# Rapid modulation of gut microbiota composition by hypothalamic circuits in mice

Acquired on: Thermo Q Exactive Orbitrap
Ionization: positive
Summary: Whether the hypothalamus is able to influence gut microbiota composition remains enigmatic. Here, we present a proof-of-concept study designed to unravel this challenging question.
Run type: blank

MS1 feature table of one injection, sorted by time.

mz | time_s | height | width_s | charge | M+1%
160.0967 | 658 | 1.5e4 | 45 | - | -
108.0558 | 658 | 1.3e4 | 78 | - | -
81.0425 | 661 | 1.5e5 | 62 | - | -
209.9460 | 661 | 1.4e5 | 39 | - | -
362.8874 | 661 | 2.8e4 | 29 | - | -
267.9625 | 661 | 2.4e4 | 45 | - | -
95.0361 | 661 | 2.2e4 | 26 | - | -
211.9464 | 661 | 2.1e4 | 42 | - | -
236.9069 | 661 | 2.1e4 | 45 | - | -
128.0706 | 661 | 1.5e4 | 87 | - | -
126.0549 | 661 | 1.1e4 | 32 | - | -
192.9445 | 664 | 2.1e5 | 55 | - | -
250.9028 | 664 | 5.8e4 | 32 | - | -
277.9217 | 664 | 5.2e4 | 32 | - | -
157.0058 | 664 | 1.3e4 | 23 | - | -
83.0578 | 667 | 4.1e5 | 52 | - | -
138.0259 | 667 | 1.8e5 | 13 | - | -
256.9950 | 667 | 6.5e4 | 10 | - | -
235.0133 | 667 | 4.7e4 | 10 | - | -
230.2112 | 667 | 3.5e4 | 16 | - | -
68.0452 | 667 | 3.2e4 | 268 | - | -
250.1778 | 667 | 2.7e4 | 19 | - | -
158.1176 | 667 | 2.1e4 | 94 | - | -
144.0768 | 667 | 2.0e4 | 45 | - | -
105.0134 | 667 | 1.8e4 | 87 | - | -
233.9707 | 667 | 1.5e4 | 39 | - | -
118.1226 | 667 | 1.3e4 | 52 | - | -
254.0173 | 671 | 4.2e5 | 16 | - | -
93.0587 | 671 | 2.5e5 | 10 | - | -
185.0138 | 671 | 1.5e5 | 13 | - | -
226.9983 | 671 | 9.8e4 | 16 | - | -
168.0365 | 671 | 9.4e4 | 10 | - | -
246.9826 | 671 | 8.5e4 | 16 | - | -
90.0549 | 671 | 8.2e4 | 36 | - | -
338.9947 | 671 | 7.5e4 | 13 | - | -
269.9912 | 671 | 5.4e4 | 13 | - | -
136.0618 | 671 | 4.9e4 | 35 | - | -
311.9760 | 671 | 3.4e4 | 19 | - | -
120.0655 | 671 | 3.2e4 | 22 | - | -
148.0968 | 671 | 1.9e4 | 65 | - | -
156.1132 | 671 | 1.7e4 | 74 | - | -
98.0964 | 671 | 1.6e4 | 71 | - | -
74.0795 | 671 | 1.1e4 | 29 | - | -
66.0340 | 674 | 2.8e5 | 32 | - | -
237.0272 | 674 | 2.8e5 | 16 | - | -
305.0143 | 674 | 1.4e5 | 19 | - | -
322.0045 | 674 | 7.1e4 | 13 | - | -
139.0502 | 674 | 3.4e4 | 87 | - | -
294.9856 | 674 | 3.1e4 | 13 | - | -
144.9882 | 674 | 3.0e4 | 32 | - | -
134.0712 | 674 | 2.5e4 | 126 | - | -
64.0020 | 674 | 1.9e4 | 35 | - | -
142.0864 | 674 | 1.9e4 | 29 | - | -
165.1023 | 674 | 1.6e4 | 32 | - | -
130.1227 | 674 | 1.4e4 | 55 | - | -
76.0394 | 674 | 1.2e4 | 26 | - | -
213.9413 | 674 | 1.1e4 | 36 | - | -
349.1826 | 674 | 1.0e4 | 32 | - | -
79.0417 | 677 | 1.9e5 | 88 | - | -
132.0768 | 677 | 1.2e5 | 13 | - | -
105.0460 | 677 | 4.7e4 | 26 | - | -
144.1132 | 677 | 1.2e4 | 23 | - | -
133.0623 | 677 | 9.5e3 | 26 | - | -
105.0388 | 680 | 5.0e4 | 32 | - | -
148.9353 | 684 | 7.9e4 | 19 | - | -
242.9251 | 684 | 6.6e4 | 16 | - | -
379.9159 | 684 | 5.1e4 | 13 | - | -
233.9126 | 684 | 4.8e4 | 52 | - | -
81.0533 | 684 | 2.0e4 | 68 | - | -
164.1069 | 684 | 1.6e4 | 26 | - | -
284.9100 | 687 | 4.3e4 | 16 | - | -
273.1670 | 687 | 1.1e4 | 42 | - | -
153.0708 | 693 | 4.0e5 | 13 | - | -
351.1047 | 693 | 3.3e5 | 10 | - | -
266.0252 | 693 | 2.5e5 | 16 | - | -
83.0396 | 693 | 1.2e5 | 16 | - | -
417.0503 | 693 | 1.1e5 | 13 | - | -
142.1225 | 693 | 1.0e5 | 23 | - | -
89.0547 | 693 | 7.5e4 | 10 | - | -
156.0785 | 693 | 7.5e4 | 16 | - | -
277.9785 | 693 | 7.2e4 | 19 | - | -
197.0347 | 693 | 7.0e4 | 10 | - | -
153.0772 | 693 | 6.3e4 | 19 | - | -
297.9626 | 693 | 6.3e4 | 16 | - | -
107.0653 | 693 | 6.0e4 | 13 | - | -
214.0120 | 693 | 4.6e4 | 13 | - | -
177.0901 | 693 | 4.5e4 | 13 | - | -
249.0198 | 693 | 4.3e4 | 13 | - | -
253.9986 | 693 | 2.3e4 | 13 | - | -
144.1747 | 693 | 1.7e4 | 91 | - | -
148.0604 | 693 | 1.7e4 | 19 | - | -
72.0445 | 693 | 1.5e4 | 81 | - | -
288.0071 | 697 | 3.3e5 | 16 | - | -
283.0153 | 697 | 2.7e5 | 16 | - | -
66.0340 | 697 | 2.5e5 | 26 | - | -
304.9974 | 697 | 2.4e5 | 19 | - | -
355.9944 | 697 | 1.2e5 | 19 | - | -
82.0526 | 697 | 7.4e4 | 39 | - | -
81.0255 | 697 | 7.2e4 | 65 | - | -
255.9964 | 697 | 6.7e4 | 16 | - | -
